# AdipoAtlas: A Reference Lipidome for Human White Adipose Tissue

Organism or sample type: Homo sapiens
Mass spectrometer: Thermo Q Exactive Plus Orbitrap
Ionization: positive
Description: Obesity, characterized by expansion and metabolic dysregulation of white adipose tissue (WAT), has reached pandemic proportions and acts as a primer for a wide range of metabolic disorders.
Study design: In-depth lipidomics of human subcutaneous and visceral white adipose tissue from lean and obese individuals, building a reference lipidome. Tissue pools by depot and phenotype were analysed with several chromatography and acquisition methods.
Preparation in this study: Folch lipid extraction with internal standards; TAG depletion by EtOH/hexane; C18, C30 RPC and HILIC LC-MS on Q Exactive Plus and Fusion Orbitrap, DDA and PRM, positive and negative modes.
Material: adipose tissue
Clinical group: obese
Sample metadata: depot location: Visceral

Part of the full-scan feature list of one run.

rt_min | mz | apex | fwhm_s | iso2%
26.75 | 121.122 | 1.6e6 | 2 | -
26.76 | 189.097 | 8.3e5 | 26 | -
26.79 | 141.000 | 5.5e6 | 6 | -
26.79 | 146.980 | 1.9e6 | 129 | -
26.79 | 145.017 | 9.6e5 | 18 | -
26.81 | 121.123 | 1.8e6 | 4 | -
26.83 | 220.935 | 7.5e5 | 85 | -
26.84 | 284.295 | 5.7e5 | 158 | -
26.86 | 141.000 | 5.5e6 | 3 | -
26.87 | 215.089 | 1.7e6 | 19 | -
26.87 | 121.123 | 1.7e6 | 3 | -
26.88 | 177.055 | 3.2e6 | 11 | -
26.88 | 149.023 | 2.6e6 | 4 | -
26.89 | 102.092 | 3.2e6 | 17 | -
26.89 | 214.085 | 1.8e6 | 20 | -
26.89 | 223.096 | 1.4e6 | 3 | -
26.91 | 121.123 | 2.0e6 | 8 | -
26.91 | 158.964 | 1.1e6 | 113 | -
26.93 | 160.023 | 9.0e5 | 31 | -
26.94 | 114.092 | 1.7e6 | 43 | -
26.94 | 100.076 | 6.2e6 | 7 | -
26.96 | 164.013 | 8.0e5 | 43 | -
26.97 | 146.980 | 1.9e6 | 8 | -
26.98 | 214.084 | 2.2e6 | 11 | -
27.01 | 158.964 | 1.0e6 | 6 | -
27.01 | 214.085 | 2.1e6 | 12 | -
27.02 | 177.055 | 3.1e6 | 7 | -
27.03 | 121.123 | 1.9e6 | 3 | -
27.03 | 223.096 | 1.5e6 | 2 | -
27.05 | 214.095 | 1.5e6 | 18 | -
27.06 | 223.096 | 1.5e6 | 6 | -
27.07 | 216.923 | 1.0e6 | 38 | -
27.07 | 158.964 | 9.8e5 | 2 | -
27.08 | 121.123 | 1.9e6 | 3 | -
27.09 | 102.092 | 3.7e6 | 24 | -
27.12 | 215.089 | 1.6e6 | 3 | -
27.12 | 214.095 | 1.6e6 | 11 | -
27.13 | 125.986 | 9.7e5 | 23 | -
27.14 | 177.055 | 3.1e6 | 9 | -
27.14 | 159.030 | 1.2e6 | 8 | -
27.16 | 223.096 | 1.6e6 | 5 | -
27.20 | 121.123 | 2.1e6 | 15 | -
27.20 | 163.028 | 5.6e5 | 108 | -
27.22 | 214.084 | 2.0e6 | 11 | -
27.23 | 141.000 | 5.7e6 | 25 | -
27.23 | 223.096 | 1.5e6 | 2 | -
27.24 | 103.956 | 7.0e5 | 33 | -
27.26 | 214.095 | 1.6e6 | 11 | -
27.30 | 1315.862 | 7.1e5 | 21 | -
27.34 | 177.055 | 3.0e6 | 6 | -
27.38 | 1316.362 | 6.6e5 | 17 | 20
27.41 | 102.092 | 2.9e6 | 17 | -
27.42 | 121.123 | 2.1e6 | 10 | -
27.42 | 216.923 | 9.8e5 | 8 | -
27.44 | 177.055 | 3.3e6 | 4 | -
27.44 | 236.071 | 3.3e6 | 42 | -
27.44 | 149.023 | 2.9e6 | 30 | -
27.44 | 223.096 | 1.5e6 | 12 | -
27.44 | 160.023 | 8.7e5 | 5 | -
27.44 | 498.901 | 6.0e5 | 10 | -
27.45 | 158.964 | 1.1e6 | 25 | -
27.45 | 103.956 | 1.0e6 | 11 | -
27.45 | 170.066 | 8.6e5 | 44 | -
27.45 | 294.939 | 5.3e5 | 157 | -
27.46 | 226.951 | 5.2e6 | 19 | -
27.46 | 223.096 | 1.4e6 | 2 | -
27.46 | 362.926 | 1.2e6 | 154 | -
27.46 | 159.030 | 1.1e6 | 3 | -
27.46 | 163.028 | 8.1e5 | 13 | -
27.47 | 430.914 | 1.1e6 | 124 | -
27.47 | 101.079 | 7.1e5 | 64 | -
27.48 | 102.128 | 8.2e5 | 9 | -
27.48 | 272.944 | 5.6e5 | 8 | -
27.49 | 103.956 | 2.2e6 | 2 | -
27.49 | 199.189 | 1.7e6 | 158 | -
27.49 | 160.023 | 8.6e5 | 12 | -
27.49 | 147.050 | 5.8e5 | 8 | 20
27.50 | 215.089 | 1.8e6 | 35 | -
27.50 | 252.045 | 1.7e6 | 8 | 7
27.50 | 189.097 | 1.6e6 | 7 | 17
27.50 | 214.095 | 1.5e6 | 15 | -
27.50 | 424.897 | 7.2e5 | 10 | -
27.51 | 288.922 | 2.2e6 | 7 | -
27.51 | 105.954 | 2.0e6 | 3 | -
27.51 | 170.066 | 1.6e6 | 7 | 13
27.51 | 356.909 | 7.2e5 | 10 | -
27.51 | 194.118 | 7.0e5 | 7 | -
27.51 | 164.920 | 6.7e5 | 8 | -
27.52 | 220.934 | 1.7e6 | 7 | -
27.52 | 418.880 | 8.0e5 | 4 | -
27.52 | 113.108 | 6.1e5 | 8 | -
27.52 | 213.005 | 5.4e5 | 9 | -
27.54 | 350.892 | 1.6e6 | 6 | -
27.54 | 480.850 | 6.6e5 | 6 | -
27.55 | 282.905 | 1.5e6 | 12 | -
27.55 | 223.085 | 1.1e6 | 9 | -
27.55 | 152.947 | 8.6e5 | 18 | -
27.55 | 542.821 | 6.1e5 | 8 | -
27.56 | 131.962 | 1.5e6 | 3 | -
27.56 | 214.095 | 1.3e6 | 12 | -
